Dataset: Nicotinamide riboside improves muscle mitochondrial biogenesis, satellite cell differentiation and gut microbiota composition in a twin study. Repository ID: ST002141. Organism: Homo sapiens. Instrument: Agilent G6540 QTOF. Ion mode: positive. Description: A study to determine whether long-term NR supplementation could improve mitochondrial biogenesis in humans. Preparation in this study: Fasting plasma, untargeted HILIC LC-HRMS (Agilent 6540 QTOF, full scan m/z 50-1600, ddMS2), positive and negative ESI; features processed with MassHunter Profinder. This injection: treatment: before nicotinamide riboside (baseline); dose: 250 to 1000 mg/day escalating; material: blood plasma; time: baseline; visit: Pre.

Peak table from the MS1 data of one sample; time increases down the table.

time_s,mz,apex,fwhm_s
154,659.513,4.3e2,26
154,195.185,5.6e2,12
154,210.161,5.3e2,26
154,406.329,5.1e2,20
155,64.016,2.2e3,7
155,122.081,1.2e3,18
155,259.013,1.2e3,6
155,382.379,1.0e3,9
155,707.490,7.1e2,35
155,428.384,6.0e2,12
155,171.149,6.0e2,13
155,347.316,5.1e2,13
156,377.327,1.2e3,78
156,484.402,4.4e2,4
156,59.060,4.3e2,3
156,346.130,4.0e2,7
156,354.345,3.8e2,6
156,190.050,1.6e3,3
156,227.174,1.3e3,21
156,679.509,6.7e2,13
156,181.134,5.8e2,5
156,142.097,5.6e2,8
156,386.125,5.5e2,10
156,157.170,5.2e2,17
156,133.077,4.8e2,10
156,170.127,4.7e2,14
156,524.374,4.1e2,10
157,358.092,7.3e2,5
157,289.294,5.4e2,2
157,364.143,4.8e2,8
157,472.374,4.3e2,16
158,244.191,9.3e2,12
158,322.289,6.6e2,6
158,266.172,4.4e2,16
158,181.170,3.9e2,12
158,276.196,1.3e3,15
158,322.282,7.0e2,5
158,272.235,5.1e2,6
158,585.476,5.0e2,22
158,162.127,4.5e2,7
158,146.116,3.7e2,4
159,209.103,1.1e3,5
159,337.145,5.3e2,4
159,231.085,1.2e3,4
159,262.253,6.5e2,4
159,195.150,5.4e2,9
159,210.160,5.2e2,7
160,234.223,5.4e2,7
160,283.175,5.2e2,9
160,178.158,5.0e2,10
160,710.203,4.9e2,7
161,395.356,1.3e3,78
161,378.325,7.8e2,19
161,299.140,7.4e2,6
161,171.149,6.4e2,7
161,385.349,4.6e2,10
161,288.087,4.3e2,7
161,199.179,3.7e2,12
161,316.320,6.8e2,5
161,665.453,5.0e2,4
161,111.091,4.3e2,12
161,484.413,3.8e2,7
162,114.092,5.0e2,2
162,229.199,6.0e2,4
162,251.153,4.7e2,12
162,672.526,4.6e2,5
162,223.217,4.2e2,4
162,136.050,3.8e2,9
163,243.288,9.6e2,13
163,226.179,8.6e2,35
163,391.342,5.8e2,20
163,112.039,4.6e2,5
163,682.351,4.2e2,5
163,290.285,3.7e2,4
164,629.501,3.7e2,7
164,243.209,6.6e2,11
164,708.503,4.8e2,3
164,172.096,4.7e2,6
164,422.347,4.3e2,11
164,675.676,3.9e2,20
165,469.393,9.6e2,10
165,272.231,5.3e2,13
165,440.389,4.6e2,5
165,660.375,4.3e2,3
165,409.372,8.7e2,45
165,710.206,5.5e2,31
165,192.102,4.9e2,2
165,80.947,4.5e2,6
165,429.339,3.9e2,10
165,566.571,3.8e2,6
166,185.165,4.6e2,13
167,336.315,1.1e3,24
167,224.128,8.4e2,10
167,490.204,7.0e2,5
167,309.299,6.3e2,15
167,242.221,5.7e2,24
167,272.235,5.1e2,7
167,239.149,1.0e3,6
167,274.015,4.8e2,8
168,243.135,8.1e2,18
168,318.192,5.4e2,4
169,158.119,1.1e3,7
169,625.517,6.4e2,6
169,708.498,5.6e2,4
169,164.129,5.2e2,4
170,909.546,1.9e3,6
170,334.138,5.5e2,9
170,520.338,4.8e2,27
170,112.112,4.4e2,4
170,210.159,4.1e2,4
170,372.349,3.8e2,6
170,160.133,3.7e2,15
170,887.566,9.4e2,5
170,557.444,6.6e2,51
170,931.528,6.5e2,5
170,288.226,4.9e2,4
170,153.138,3.8e2,12
171,167.074,6.1e2,4
171,162.128,5.0e2,17
172,195.149,5.6e2,10
172,223.217,5.4e2,4
172,263.109,4.7e2,6
172,173.129,4.4e2,16
172,180.101,1.2e3,6
172,513.419,7.1e2,44
172,365.345,6.5e2,18
172,283.178,5.2e2,5
172,266.172,4.4e2,8
173,289.293,7.0e2,10
173,288.290,2.0e3,92
173,180.103,1.2e3,4
173,234.224,5.8e2,7
173,235.131,4.2e2,8
174,322.286,7.3e2,13
174,266.220,5.5e2,13
174,141.102,4.0e2,10
175,168.122,6.0e2,4
175,158.963,5.8e2,16
175,157.133,5.5e2,10
175,623.503,4.8e2,5
175,119.089,4.5e2,18
175,528.428,4.2e2,2
175,210.159,6.1e2,5
175,181.169,4.4e2,8
175,243.206,4.3e2,9
175,272.231,4.3e2,3
176,227.156,6.2e2,4
176,157.170,5.0e2,9
176,251.184,4.6e2,7
176,450.320,4.2e2,11
176,782.568,3.9e2,8
176,334.137,3.8e2,6
176,337.142,9.8e2,8
176,391.342,6.3e2,10
176,410.350,5.2e2,6
176,675.669,4.4e2,7
177,226.160,1.3e3,6
177,599.503,1.1e3,6
177,114.055,8.6e2,7
177,213.196,6.8e2,9
177,195.185,6.3e2,10
177,391.287,5.1e2,7
177,146.116,4.1e2,4
177,911.562,3.7e2,3
178,312.325,1.2e3,9
178,881.512,6.5e2,6
178,359.121,6.1e2,13
178,688.519,5.6e2,20
178,330.097,4.1e2,19
178,285.298,8.5e2,31
178,262.254,6.2e2,5
178,629.550,5.4e2,5
178,59.060,4.6e2,8
179,382.377,9.2e2,29
179,272.232,5.7e2,3
179,702.541,5.6e2,7
179,172.096,4.1e2,4
179,202.180,3.8e2,10
180,351.329,7.0e2,11
181,312.156,6.3e2,9
181,313.330,4.4e2,3
181,147.984,4.4e2,6
182,242.222,6.8e2,6
182,322.282,6.3e2,5
182,171.150,5.5e2,3
182,675.678,4.2e2,24
182,80.948,4.0e2,16
183,282.278,6.8e2,18
183,283.176,4.9e2,5
183,334.305,3.9e2,5
183,472.372,3.9e2,9
183,679.512,3.8e2,18
183,363.310,8.9e2,21
183,203.063,7.2e2,13
183,316.320,5.8e2,27
184,565.566,7.7e2,40
184,378.326,6.5e2,18
184,396.358,4.8e2,14
184,170.129,4.2e2,13
184,231.171,1.1e3,4
